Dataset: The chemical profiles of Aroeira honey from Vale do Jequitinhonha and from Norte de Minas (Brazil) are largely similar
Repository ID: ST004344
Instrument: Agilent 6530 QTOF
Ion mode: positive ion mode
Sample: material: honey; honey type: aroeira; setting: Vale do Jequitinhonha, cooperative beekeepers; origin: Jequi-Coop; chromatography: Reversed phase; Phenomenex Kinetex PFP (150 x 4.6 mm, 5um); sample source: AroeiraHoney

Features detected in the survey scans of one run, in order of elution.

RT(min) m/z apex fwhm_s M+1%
10.92 318.163 2.8e3 5 -
10.92 483.176 1.6e3 9 -
10.92 391.283 1.5e3 27 -
10.92 111.090 1.4e3 14 -
10.93 327.143 4.2e3 10 21
10.93 388.209 2.7e3 5 42
10.93 401.177 2.7e3 5 -
10.93 326.149 2.1e3 5 -
10.93 281.069 2.1e3 9 -
10.93 238.123 1.4e3 4 -
10.93 545.178 1.2e3 4 -
10.93 311.147 1.1e3 13 -
10.94 613.339 4.7e3 4 28
10.94 349.099 3.7e3 46 -
10.94 279.117 1.3e3 3 -
10.94 399.142 1.3e3 6 -
10.94 309.133 2.0e3 6 -
10.94 389.151 2.0e3 6 39
10.94 315.156 1.8e3 18 -
10.94 284.125 1.4e3 5 -
10.94 233.115 1.3e3 5 -
10.94 161.095 1.1e3 11 -
10.95 245.115 3.0e3 5 -
10.95 335.096 2.4e3 3 -
10.95 193.049 2.0e3 7 -
10.95 449.787 1.6e3 13 -
10.95 256.106 1.5e3 4 -
10.95 360.175 1.5e3 7 -
10.95 147.079 1.4e3 24 -
10.95 360.111 1.3e3 5 -
10.95 293.122 1.3e3 4 -
10.95 205.083 1.2e3 5 -
10.95 471.179 1.2e3 12 -
10.95 221.115 1.1e3 5 -
10.96 325.103 3.6e3 4 27
10.96 376.082 1.6e3 4 -
10.96 203.105 1.4e3 5 -
10.96 344.133 1.4e3 5 -
10.96 373.180 1.2e3 11 -
10.97 295.186 3.1e3 4 -
10.97 197.116 1.7e3 6 -
10.97 348.085 1.5e3 15 -
10.97 201.122 1.4e3 34 -
10.97 219.098 1.4e3 5 -
10.97 335.139 1.3e3 4 -
10.97 175.110 1.2e3 6 -
10.97 159.082 1.1e3 5 -
10.97 265.102 1.1e3 3 -
10.98 280.158 1.4e3 6 -
10.98 133.099 1.4e3 6 -
10.98 179.105 1.3e3 9 -
10.99 187.085 1.9e3 5 -
10.99 453.342 1.4e3 4 -
11.00 475.325 1.4e3 4 -
11.00 121.098 1.3e3 10 -
11.00 257.099 1.2e3 8 -
11.00 507.212 1.1e3 6 -
11.00 216.975 1.0e3 6 -
11.00 247.129 3.1e3 5 -
11.00 449.791 1.3e3 6 -
11.00 189.124 1.1e3 5 -
11.00 446.801 1.0e3 8 -
11.01 349.184 1.2e3 7 -
11.02 371.166 4.5e3 9 -
11.02 487.208 1.2e3 3 -
11.02 281.138 1.1e3 4 -
11.03 299.107 1.5e3 9 -
11.03 239.124 1.1e3 6 -
11.04 323.140 2.5e3 4 34
11.04 126.966 1.2e3 42 -
11.04 376.126 1.1e3 4 -
11.05 209.108 2.9e3 4 -
11.05 344.148 2.2e3 4 -
11.05 185.071 1.6e3 6 -
11.05 516.210 1.5e3 3 -
11.05 150.126 1.4e3 22 -
11.06 348.121 2.0e3 6 -
11.06 307.112 1.4e3 7 -
11.06 336.167 1.3e3 4 -
11.06 213.043 1.1e3 5 -
11.07 397.140 4.4e3 4 32
11.07 333.155 3.0e3 5 -
11.07 109.028 1.9e3 13 -
11.07 228.064 1.8e3 4 -
11.07 261.132 1.4e3 3 -
11.08 365.110 3.5e3 6 22
11.08 387.096 2.3e3 4 -
11.08 281.068 1.8e3 5 -
11.08 183.100 1.1e3 5 -
11.09 401.116 2.7e3 8 22
11.09 407.129 2.6e3 6 -
11.09 351.136 2.0e3 6 -
11.09 120.080 1.8e3 32 -
11.09 167.034 1.5e3 29 -
11.09 403.126 1.3e3 8 -
11.09 541.252 1.0e3 6 -
11.10 285.129 3.0e3 5 -
11.10 309.129 2.1e3 4 -
11.10 244.941 2.1e3 46 -
11.10 351.131 2.1e3 4 -
11.10 127.037 1.7e3 17 -
11.10 155.106 1.3e3 6 -
11.10 363.112 1.1e3 6 -
11.10 391.127 1.1e3 6 -
11.11 327.143 3.0e3 5 -
11.11 261.127 1.4e3 3 -
11.11 207.032 1.0e3 14 -
11.11 110.974 3.0e3 15 -
11.11 333.149 2.9e3 7 -
11.11 344.145 1.5e3 5 -
11.11 369.063 1.3e3 4 -
11.11 217.107 1.1e3 10 -
11.12 201.079 1.8e3 5 -
11.12 247.087 1.8e3 7 -
11.12 325.117 1.2e3 4 -
11.12 223.066 1.2e3 3 -
11.12 120.045 1.1e3 5 -
11.12 137.058 1.1e3 11 -
11.12 151.074 1.1e3 11 -
11.12 216.977 1.1e3 6 -
11.13 401.177 2.8e3 6 32
11.13 162.054 2.0e3 3 -
11.13 243.122 1.6e3 3 -
11.13 217.049 1.4e3 15 -
11.13 308.088 1.4e3 16 -
11.13 444.246 1.2e3 4 -
11.13 234.148 1.2e3 10 -
11.13 382.145 1.1e3 13 -
11.13 179.069 1.1e3 8 -
11.14 657.364 2.9e3 4 32
11.14 105.069 2.6e3 6 -
11.14 128.949 1.5e3 8 -
11.14 393.191 1.4e3 4 -
11.14 291.122 1.2e3 3 -
11.14 239.087 1.2e3 10 -
11.14 150.125 1.1e3 14 -
11.14 231.105 1.1e3 6 -
11.14 350.101 1.1e3 20 -
11.15 340.177 3.1e3 4 36
11.15 151.111 2.9e3 5 -
11.15 415.124 1.4e3 6 -
11.15 311.145 1.4e3 4 -
11.15 133.048 1.3e3 9 -
11.15 483.176 1.2e3 10 -
11.15 444.240 1.2e3 4 -
11.15 420.197 1.1e3 9 -
11.16 293.128 4.7e3 6 28
11.16 553.282 4.2e3 5 35
11.16 287.145 2.3e3 15 -
11.16 186.148 1.5e3 14 -
11.16 245.074 1.2e3 4 -
11.16 348.162 1.2e3 5 -
11.16 549.213 1.1e3 5 -
11.16 399.154 1.0e3 6 -
11.16 123.115 2.7e3 7 -
11.16 331.175 2.0e3 5 -
11.16 263.127 1.5e3 8 -
11.16 169.121 1.4e3 5 -
11.16 209.116 1.1e3 3 -
11.16 134.892 1.1e3 39 -
11.17 137.095 3.6e3 12 -
11.17 109.067 1.7e3 14 -
11.17 516.211 1.7e3 4 -
11.17 407.124 1.2e3 4 -
11.17 111.088 1.1e3 28 -
11.17 145.048 1.1e3 9 -
11.17 517.222 1.1e3 4 -
11.17 152.982 1.1e3 8 -
11.18 329.163 2.8e3 11 -
11.18 182.189 1.6e3 11 -
11.18 186.145 1.3e3 5 -
11.18 365.106 1.3e3 14 -
11.18 417.207 1.2e3 14 -
11.18 221.079 1.1e3 6 -
11.18 110.068 1.1e3 4 -
11.19 153.090 2.2e3 7 -
11.19 347.168 2.1e3 13 -
11.19 305.062 2.1e3 4 -
11.19 268.064 1.5e3 11 -
11.19 297.241 1.4e3 10 -
11.20 459.223 2.7e3 4 -
11.20 251.089 2.2e3 6 -
11.20 167.106 1.7e3 6 -
11.20 165.053 1.4e3 19 -
11.20 261.131 1.3e3 13 -
11.21 160.990 3.2e3 6 -
11.21 139.110 1.9e3 8 -
11.21 139.075 1.5e3 12 -
11.21 296.130 1.3e3 3 -
11.21 143.062 1.1e3 7 -
11.21 279.161 1.1e3 6 -
11.21 125.095 1.1e3 23 -
11.21 391.284 1.6e3 18 -
11.22 299.140 1.5e3 5 -
11.22 315.157 1.4e3 4 -
11.22 265.022 1.3e3 10 -
11.23 371.166 4.5e3 9 -
11.23 129.102 2.1e3 10 -
11.24 135.043 2.4e3 14 -
11.24 199.999 1.8e3 2 -
